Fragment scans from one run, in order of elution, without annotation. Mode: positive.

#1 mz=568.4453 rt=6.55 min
m/z 62.9403  212, 102.0925  449, 109.0938  203, 123.1136  396, 133.0773  217, 145.0958  212, 220.0358  203, 226.2676  236, 243.1551  227, 311.2896  372, 313.3092  241, 341.9473  212, 368.3469  999, 369.3461  246, 370.3423  246, 417.6756  232, 525.4089  217, 568.4485  208.

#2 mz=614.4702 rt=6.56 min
m/z 121.0683  543, 124.0563  532, 133.0961  478, 171.0571  597, 177.1113  640, 228.2149  500, 235.0792  521, 240.9585  597, 259.1717  532, 261.1711  565, 281.1475  478, 347.1344  478, 368.3441  977, 409.1528  999, 415.2101  467, 445.0046  608, 506.9417  478, 577.3702  478.

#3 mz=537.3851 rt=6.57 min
m/z 71.0199  27, 75.1044  22, 124.0807  21, 144.9612  28, 146.9589  25, 151.0122  24, 184.8834  24, 216.9824  41, 234.9946  64, 252.8782  24, 353.7744  21, 369.2072  84, 370.2053  24, 376.6626  22, 387.1724  23, 410.7091  22, 532.6517  23, 537.3932  999.

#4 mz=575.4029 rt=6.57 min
m/z 78.9065  348, 89.0056  333, 143.0200  363, 164.0499  363, 177.1076  386, 200.8852  333, 200.9388  333, 209.0057  371, 233.9394  348, 287.1280  416, 311.9089  341, 322.6902  333, 369.8104  378, 393.2047  999, 411.1444  333, 524.4745  386, 572.2562  378, 573.6569  333.

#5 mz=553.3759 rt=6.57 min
m/z 133.0949  206, 177.1103  219, 197.0560  272, 227.1909  206, 253.1251  193, 280.1808  232, 283.2676  188, 312.1680  210, 313.1786  999, 314.1809  333, 315.1788  245, 316.8956  232, 368.3344  289, 407.1868  237, 444.8370  206, 497.3129  219, 551.4138  197, 551.8579  197.

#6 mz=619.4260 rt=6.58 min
m/z 56.9221  396, 122.1571  331, 136.0517  325, 172.9603  312, 216.9790  305, 222.9572  292, 239.2726  312, 240.9596  999, 242.9554  577, 308.8932  299, 327.1497  325, 361.1577  344, 385.1698  338, 447.2972  292, 526.7515  350, 537.3951  370, 538.4109  305, 577.3342  428.

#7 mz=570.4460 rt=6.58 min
m/z 117.0701  478, 123.1182  425, 129.0742  500, 133.0868  935, 146.1047  500, 219.1776  446, 223.1529  553, 226.9449  553, 259.1647  478, 302.1371  510, 311.3151  436, 331.8792  659, 354.3250  808, 367.3114  627, 368.3514  999, 388.1718  468, 506.3552  595, 533.1848  457.

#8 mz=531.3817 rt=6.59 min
m/z 105.0002  85, 107.0007  21, 115.0204  24, 123.0100  21, 143.0131  83, 144.0184  25, 144.9611  25, 211.1319  20, 216.9823  58, 235.0039  49, 303.0374  19, 313.1441  26, 345.6901  18, 385.1193  18, 403.1908  33, 415.2432  19, 422.4858  21, 531.3847  999.

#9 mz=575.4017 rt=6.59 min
m/z 108.0508  490, 224.9435  359, 240.9565  369, 241.9558  709, 242.9444  380, 247.1600  450, 327.8091  490, 383.9250  480, 385.1529  400, 393.1998  999, 409.1249  380, 425.2437  430, 504.5879  460, 525.0266  470, 536.3978  359, 537.4125  569, 551.3767  359, 553.1729  569.

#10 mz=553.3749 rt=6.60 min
m/z 114.0066  308, 115.9573  308, 117.9527  287, 126.9462  342, 175.0213  349, 196.9162  397, 263.1792  280, 310.9572  294, 313.1763  999, 314.1866  438, 352.6898  308, 386.4720  308, 404.1827  267, 464.7263  301, 546.8945  287, 550.6291  287, 551.3532  294, 553.3819  493.

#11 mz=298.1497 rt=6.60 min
m/z 108.0508  430, 112.0176  394, 119.0772  377, 136.0507  806, 144.9642  394, 144.9834  491, 146.9963  421, 163.1080  421, 167.0643  421, 171.0678  377, 172.0715  447, 199.0620  491, 199.8542  386, 213.0624  438, 214.0909  535, 215.0838  421, 238.0828  482, 242.0901  999.

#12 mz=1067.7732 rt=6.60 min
m/z 111.9944  43, 133.9565  34, 140.0201  42, 161.0176  38, 242.7924  33, 263.1980  42, 263.2309  36, 312.9716  44, 313.1799  469, 314.1824  156, 323.2019  38, 410.4185  38, 533.4241  41, 537.3831  76, 553.1027  36, 553.3856  999, 554.3942  267, 555.3879  103.

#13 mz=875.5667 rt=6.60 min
m/z 95.9974  92, 173.0625  104, 189.1241  257, 226.9511  110, 361.1751  999, 361.2634  151, 361.2876  86, 362.1748  194, 400.2803  92, 404.1523  124, 408.1917  86, 513.1321  94, 527.3962  86, 535.5592  88, 537.3936  999, 538.3959  461, 539.4122  90, 692.3806  102.

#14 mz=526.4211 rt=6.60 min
m/z 133.0802  785, 147.0204  624, 177.1100  642, 196.1210  767, 219.0275  642, 240.1326  785, 283.8979  678, 288.9980  731, 293.1511  999, 317.3247  910, 319.9005  856, 327.1931  678, 373.1251  678, 384.8849  696, 413.2743  910, 519.3276  803, 523.1629  678, 524.4520  785.

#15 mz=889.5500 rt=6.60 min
m/z 370.9291  105, 373.2635  95, 373.9829  87, 374.3025  82, 375.2272  103, 375.2966  89, 406.2277  86, 429.1353  95, 466.0832  89, 506.9603  86, 508.2653  103, 537.3918  999, 538.3926  383, 539.4035  132, 540.3987  152, 541.0916  89, 582.1357  103, 659.8042  84.

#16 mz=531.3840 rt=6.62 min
m/z 93.9220  44, 104.9990  327, 126.9505  46, 127.1517  58, 133.0318  44, 143.0162  114, 162.9769  48, 216.9805  104, 217.9887  44, 234.9931  106, 271.1197  52, 285.1229  62, 299.9956  53, 349.1768  79, 352.1812  49, 363.0777  46, 529.3811  49, 531.3812  999.

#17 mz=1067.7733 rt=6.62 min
m/z 247.7608  42, 263.1985  52, 265.9631  46, 269.0524  42, 313.1781  409, 314.1786  156, 315.1614  42, 374.1826  46, 384.2404  43, 537.3864  140, 538.3901  55, 550.8947  48, 552.8538  59, 553.3867  999, 554.3874  280, 554.4633  43, 555.3877  146, 668.7910  45.

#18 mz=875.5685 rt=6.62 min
m/z 175.1185  116, 189.1172  127, 242.8541  113, 246.8531  98, 277.1503  98, 307.2265  100, 336.1750  100, 347.2308  107, 361.1720  912, 361.2709  113, 362.1830  251, 362.2741  140, 472.0443  98, 537.3936  999, 538.3951  503, 539.3880  214, 539.3981  240, 658.9191  98.

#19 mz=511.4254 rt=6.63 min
m/z 89.0149  265, 104.9993  248, 109.0959  237, 115.0207  409, 121.0638  922, 121.1041  298, 133.0251  237, 143.0151  999, 160.1120  309, 174.1453  254, 177.1658  270, 209.2674  292, 214.9168  265, 223.1319  243, 234.8931  304, 242.1233  414, 287.1700  243, 344.9980  337.

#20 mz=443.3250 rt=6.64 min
m/z 96.0870  771, 109.0989  859, 123.1202  771, 171.2159  912, 210.1522  964, 225.8695  912, 245.9844  824, 250.1223  789, 250.7270  806, 261.1311  841, 267.1458  771, 292.1256  877, 293.9041  894, 331.7809  806, 374.1593  999, 374.2902  771, 382.2725  771, 420.1441  841.

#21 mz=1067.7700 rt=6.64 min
m/z 143.0158  63, 188.0686  54, 238.8323  69, 254.8631  61, 263.1819  64, 296.2256  54, 313.1790  567, 314.1814  126, 315.1756  97, 537.3945  170, 538.3967  115, 550.3666  65, 551.4017  67, 551.4117  107, 552.3776  61, 553.3882  999, 554.3900  406, 555.3886  156.

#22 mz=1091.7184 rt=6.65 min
m/z 184.8886  86, 186.9484  80, 240.9586  422, 250.1758  80, 409.1461  336, 410.1443  122, 411.1413  136, 412.1656  80, 423.9714  77, 537.3871  91, 551.8853  96, 565.3060  84, 575.6935  79, 577.3320  999, 578.3310  418, 578.8546  77, 579.3328  701, 580.3353  100.

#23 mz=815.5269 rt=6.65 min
m/z 65.9748  95, 160.9668  95, 200.9313  80, 220.9371  99, 234.9204  84, 234.9509  99, 301.1289  87, 335.1793  91, 481.0991  82, 507.9009  99, 537.3868  999, 537.9745  91, 538.3961  408, 539.4072  126, 571.3511  99, 715.3863  130, 756.5328  80, 779.3505  109.

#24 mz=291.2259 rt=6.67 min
m/z 57.9963  257, 98.9191  133, 106.0674  165, 107.0722  46, 161.0930  275, 161.1336  151, 161.9912  147, 171.1144  229, 179.1088  999, 180.1147  151, 206.1064  119, 226.9027  215, 235.1585  55, 249.1757  179, 251.0297  69.

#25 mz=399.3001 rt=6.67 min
m/z 86.1224  70, 108.0837  68, 149.0593  64, 171.1222  51, 175.0079  53, 205.1104  53, 216.1850  52, 217.1167  51, 218.1104  47, 234.9876  60, 260.2133  73, 285.3380  64, 325.2585  48, 330.1190  48, 330.2419  49, 341.2226  49, 397.2749  51, 399.3057  999.

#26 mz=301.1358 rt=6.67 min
m/z 91.0508  423, 111.9774  423, 130.9464  456, 131.0762  597, 144.9688  478, 171.1014  402, 174.8921  467, 182.9882  500, 183.1013  413, 185.1214  543, 198.1243  456, 198.9657  380, 212.2373  999, 220.8810  521, 231.0984  576, 233.1909  413, 244.1772  456, 256.1868  456.

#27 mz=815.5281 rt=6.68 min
m/z 235.0029  145, 249.1035  138, 278.2017  174, 291.1774  148, 302.0780  130, 346.1708  163, 445.1473  163, 458.7976  134, 464.8329  130, 471.8755  145, 537.3954  999, 538.3919  485, 538.4428  243, 539.3925  145, 583.3361  163, 757.5203  170, 773.5994  156, 813.4381  123.

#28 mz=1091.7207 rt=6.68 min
m/z 143.0132  100, 163.0265  81, 218.1502  86, 240.9540  202, 242.9521  111, 290.1085  104, 306.8882  86, 409.1456  475, 411.1413  132, 413.0188  104, 413.1442  160, 439.0164  98, 561.3380  95, 577.3333  999, 578.3332  368, 579.3342  492, 580.3257  178, 658.3367  97.

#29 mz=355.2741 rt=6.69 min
m/z 99.0538  532, 117.0658  661, 132.9309  532, 138.9246  693, 139.9587  661, 170.0980  709, 181.0951  564, 196.1152  532, 199.1287  677, 201.0601  677, 202.0944  612, 216.9848  677, 265.8269  983, 273.8501  999, 280.1707  919, 310.1396  644, 312.1971  644, 353.2771  822.

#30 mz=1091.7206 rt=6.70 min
m/z 170.9401  81, 173.0833  74, 240.9581  180, 242.9551  106, 282.7117  80, 328.9738  83, 409.1432  252, 411.1429  218, 412.1503  92, 413.1526  78, 537.3917  116, 577.3356  999, 577.4385  75, 578.3356  546, 579.3279  655, 579.9283  74, 580.3353  219, 586.1761  75.

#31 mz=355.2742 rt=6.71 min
m/z 105.0715  316, 109.0960  265, 169.2162  231, 171.1379  271, 172.1183  277, 187.2235  215, 190.1682  209, 193.0860  203, 235.1342  215, 241.9307  248, 259.0397  220, 286.1524  209, 293.1439  220, 297.1343  203, 316.1165  248, 341.2301  215, 353.2691  203, 355.2790  999.

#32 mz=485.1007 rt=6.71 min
m/z 107.0887  999, 123.1137  937, 148.0889  978, 153.0491  770, 170.0486  666, 187.1418  708, 212.9489  958, 215.0190  728, 247.2129  687, 318.1936  916, 320.1208  728, 332.8624  749, 338.0645  937, 427.2979  770, 441.1879  770, 483.3613  791, 483.4336  728, 485.1024  937.

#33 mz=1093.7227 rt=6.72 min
m/z 228.0316  103, 240.9549  258, 241.9493  90, 242.9570  144, 407.1705  90, 409.1439  350, 409.1932  92, 411.1373  88, 411.8064  83, 559.5054  105, 562.7705  103, 577.3333  999, 578.3324  560, 579.3330  560, 580.3368  144, 581.3066  125, 581.3484  122, 582.3608  142.

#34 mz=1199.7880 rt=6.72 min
m/z 46.0662  73, 174.8842  79, 199.1343  82, 313.1790  78, 322.2325  76, 403.1282  76, 507.7488  72, 537.3934  999, 537.4823  70, 537.6103  73, 538.3923  371, 539.3779  113, 683.3511  87, 685.4344  148, 687.4426  72, 704.2509  82, 752.0345  70, 1073.8021  72.

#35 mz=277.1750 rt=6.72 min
m/z 54.9172  336, 94.0629  476, 106.0654  383, 109.0980  121, 126.9460  261, 149.0226  999, 180.9933  364, 201.0460  439, 214.1356  93, 219.1186  252, 234.9969  439, 240.1292  392, 245.1102  140, 258.1467  327, 260.1268  318, 262.1853  252, 273.0865  215, 275.1295  327.

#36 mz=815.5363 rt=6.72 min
m/z 197.1423  82, 306.1774  72, 331.1107  92, 343.0673  86, 358.2018  76, 373.8670  92, 375.2230  80, 484.8087  109, 498.8274  107, 511.3251  76, 512.3743  76, 537.3941  999, 538.3949  252, 539.3882  111, 557.3512  80, 641.9247  88, 678.4409  98, 812.4964  78.

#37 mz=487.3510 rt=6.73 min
m/z 104.0479  164, 109.0981  172, 121.0641  194, 123.1182  280, 129.0539  177, 132.0032  185, 149.1372  263, 161.1363  164, 163.1461  168, 190.2012  185, 238.1011  198, 258.1789  177, 306.1951  172, 323.2089  164, 352.2787  220, 431.8112  155, 485.3837  164, 487.3567  999.

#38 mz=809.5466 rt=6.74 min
m/z 194.1469  120, 216.9850  103, 219.1718  90, 224.9256  120, 226.9480  90, 250.9575  90, 271.1036  127, 294.9394  110, 296.1404  103, 457.9417  110, 466.2764  98, 471.4006  107, 537.4030  298, 538.3959  359, 538.4510  93, 539.3839  178, 709.3102  100, 809.5508  999.

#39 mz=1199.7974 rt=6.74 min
m/z 199.1457  85, 258.9502  66, 329.1076  59, 366.9759  64, 380.9588  61, 414.8740  71, 537.3949  999, 538.3975  449, 539.3933  173, 553.3700  66, 683.3235  57, 685.3383  84, 685.4334  186, 686.4478  120, 688.4402  64, 917.6956  57, 921.5525  60, 1089.7960  78.

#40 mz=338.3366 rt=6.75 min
m/z 116.9733  670, 145.0792  513, 160.0492  605, 162.9708  605, 180.9479  500, 194.9353  618, 198.9716  618, 206.1896  631, 210.0054  605, 216.9732  565, 235.0030  999, 235.9981  579, 243.1957  513, 253.0121  552, 259.1456  526, 267.1950  500, 275.8896  631, 326.1354  710.

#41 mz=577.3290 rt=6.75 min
m/z 150.9462  215, 186.9514  252, 188.9423  224, 200.1074  201, 208.9223  210, 240.9598  999, 242.9536  187, 243.9583  182, 307.1536  229, 310.0768  261, 331.2233  233, 331.2595  201, 374.2946  215, 397.9381  210, 430.8274  201, 495.2690  210, 516.4105  205, 556.1634  205.

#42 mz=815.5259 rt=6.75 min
m/z 163.0241  122, 184.8970  128, 250.9954  128, 297.1860  128, 312.7321  114, 466.2420  122, 483.9067  131, 489.1575  136, 504.3821  105, 527.3777  102, 530.8894  131, 537.3201  111, 537.3917  999, 538.3929  190, 539.3807  173, 539.3995  111, 552.8264  102, 749.3574  99.

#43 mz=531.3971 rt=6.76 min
m/z 104.9473  92, 105.0004  999, 106.9942  92, 115.0247  176, 119.0187  156, 138.1142  101, 142.9749  91, 143.0147  727, 144.9635  150, 149.0984  87, 198.9731  133, 201.0138  125, 216.9842  337, 217.0790  91, 234.9953  215, 364.2209  103, 385.1660  132, 403.1825  246.

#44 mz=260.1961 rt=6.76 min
m/z 47.0304  70, 79.0127  78, 103.0514  60, 133.0596  69, 135.1201  63, 152.9927  68, 154.0655  75, 174.1259  79, 204.1325  66, 212.0817  70, 228.1375  104, 229.1495  119, 230.1524  307, 232.0772  61, 235.1211  132, 244.0983  64, 244.1675  999, 245.1763  533.

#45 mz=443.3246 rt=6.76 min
m/z 109.1017  149, 119.0947  130, 136.9611  106, 147.1219  149, 154.0680  118, 157.0818  120, 197.1370  104, 203.1770  96, 210.0604  116, 216.9851  128, 269.1835  101, 329.1765  132, 342.8356  94, 352.7237  96, 370.1516  108, 376.3077  101, 441.3684  116, 443.3284  999.

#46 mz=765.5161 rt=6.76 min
m/z 237.1103  500, 247.1351  662, 249.1103  783, 249.1794  567, 250.1669  621, 253.1444  527, 267.0879  472, 305.2592  513, 374.1948  553, 385.1624  553, 443.8012  621, 500.8083  553, 537.4017  905, 538.3972  999, 618.9034  675, 623.9843  567, 731.9541  553, 763.8278  500.

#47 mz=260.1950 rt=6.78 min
m/z 53.9685  24, 133.0756  29, 162.1029  24, 174.1295  44, 203.1221  46, 217.1466  52, 221.1044  29, 228.1367  63, 229.1446  57, 230.1497  178, 231.1552  60, 235.1207  42, 235.7390  24, 238.9249  24, 244.1690  999, 245.1727  397, 246.1795  71, 260.1987  599.

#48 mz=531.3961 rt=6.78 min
m/z 86.9557  182, 97.1063  135, 104.9993  952, 111.1177  144, 115.0183  138, 119.0099  149, 123.1469  155, 143.0145  999, 155.0552  176, 177.0194  188, 217.0011  193, 217.0093  173, 234.9946  164, 385.1750  396, 403.1604  138, 483.2676  149, 485.3526  138, 491.3521  146.

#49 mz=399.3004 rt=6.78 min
m/z 127.0112  90, 143.0771  95, 146.1143  134, 158.0411  108, 166.1624  129, 202.1199  108, 234.0704  103, 243.2081  93, 253.0112  108, 265.1265  90, 284.9854  118, 285.2375  121, 290.2750  144, 296.1301  188, 302.1060  100, 312.2394  95, 383.2192  108, 399.3041  999.

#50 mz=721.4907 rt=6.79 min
m/z 178.0439  766, 203.0690  749, 293.2361  849, 315.7947  716, 333.2803  666, 357.2308  766, 374.3227  666, 405.1491  733, 414.8618  716, 468.2469  800, 526.2812  716, 527.2863  749, 537.3995  999, 558.0425  683, 618.9870  999, 685.4153  866, 719.3589  683, 719.4069  716.

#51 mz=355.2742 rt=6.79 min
m/z 95.0287  633, 96.0891  883, 99.0625  899, 109.1043  999, 133.0572  566, 149.0934  583, 161.0959  566, 161.1287  549, 174.1297  650, 183.0584  600, 186.1223  700, 204.0317  566, 233.1030  799, 285.1715  733, 298.8524  650, 303.1904  849, 309.1871  666, 338.2404  650.

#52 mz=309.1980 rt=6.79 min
m/z 96.0871  351, 120.9261  336, 128.9815  343, 130.9784  289, 143.0866  320, 146.9951  343, 165.0047  343, 168.9630  390, 171.1172  289, 184.9971  297, 193.0612  406, 201.0014  999, 210.1291  382, 210.9872  460, 219.0156  289, 234.0034  351, 257.2586  304, 293.1611  382.

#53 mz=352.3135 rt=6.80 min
m/z 95.0810  811, 103.0230  999, 107.0908  886, 123.1160  867, 128.9657  226, 135.1131  716, 137.1287  923, 140.1472  848, 169.1681  848, 175.1424  509, 184.1075  641, 193.1331  886, 210.0804  679, 237.9046  603, 255.2099  565, 267.1722  603.

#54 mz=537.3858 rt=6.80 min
m/z 85.8991  13, 110.9751  19, 126.9490  22, 162.9671  14, 201.0150  14, 216.9846  39, 234.9965  36, 253.0112  15, 268.1882  14, 325.7185  16, 369.1996  30, 370.2041  13, 381.2424  13, 386.6604  14, 403.1749  24, 498.5610  14, 535.8814  15, 537.3929  999.

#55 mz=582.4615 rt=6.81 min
m/z 102.0904  130, 115.0386  49, 123.0740  30, 123.1150  178, 128.1039  33, 133.0848  40, 154.0308  29, 235.0214  30, 242.9566  62, 256.2348  36, 262.9176  33, 301.9676  35, 311.2925  425, 312.3013  70, 368.3510  999, 369.3528  262, 370.3583  43, 394.3734  99.

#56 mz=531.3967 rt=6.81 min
m/z 64.9010  157, 76.9160  132, 89.0056  138, 95.0791  130, 105.0010  574, 105.9036  135, 143.0177  999, 144.0183  240, 146.8104  132, 163.1512  212, 180.9318  132, 216.9805  188, 233.1699  127, 234.9925  144, 345.2164  218, 385.1706  232, 403.1838  309, 403.2203  135.

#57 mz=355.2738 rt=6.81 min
m/z 105.0634  937, 123.1160  812, 129.9848  666, 134.0670  749, 148.9744  853, 149.1348  749, 159.0812  958, 159.1088  624, 165.9828  666, 174.8975  791, 234.1922  687, 240.1694  999, 259.1295  708, 260.0948  791, 271.8841  645, 310.1117  770, 337.2893  687, 338.3429  895.

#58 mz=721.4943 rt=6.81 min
m/z 147.0831  617, 155.0254  705, 190.9953  749, 209.1294  573, 220.1747  543, 254.9588  705, 293.9011  500, 358.7447  558, 368.3459  573, 387.1803  543, 403.1404  602, 422.2647  529, 504.0826  617, 676.4054  514, 694.0362  588, 695.6784  999, 717.2677  573, 719.4442  500.

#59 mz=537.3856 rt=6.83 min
m/z 57.0197  19, 110.9707  18, 126.9522  21, 144.9630  35, 185.1379  20, 216.9849  53, 217.9888  32, 231.0048  18, 234.9990  54, 244.1712  19, 253.0079  31, 356.9148  19, 369.2038  52, 370.1984  28, 385.1747  32, 477.3221  19, 521.7749  20, 537.3929  999.

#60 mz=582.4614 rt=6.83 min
m/z 56.0738  94, 85.9674  77, 102.0915  226, 115.0367  152, 116.9560  80, 123.1139  206, 123.1513  91, 124.9358  80, 203.0135  92, 214.8528  81, 264.9353  80, 311.2921  818, 312.2942  187, 368.3503  999, 369.3521  330, 394.3602  118, 580.3438  180, 582.4689  101.

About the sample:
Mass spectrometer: maXis
Study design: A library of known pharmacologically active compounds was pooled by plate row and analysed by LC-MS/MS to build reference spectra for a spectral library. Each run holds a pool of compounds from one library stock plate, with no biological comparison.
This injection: extract: methanol; dose: 10 µM; run type: standard
Title: NIH Pharmacologically Active Library
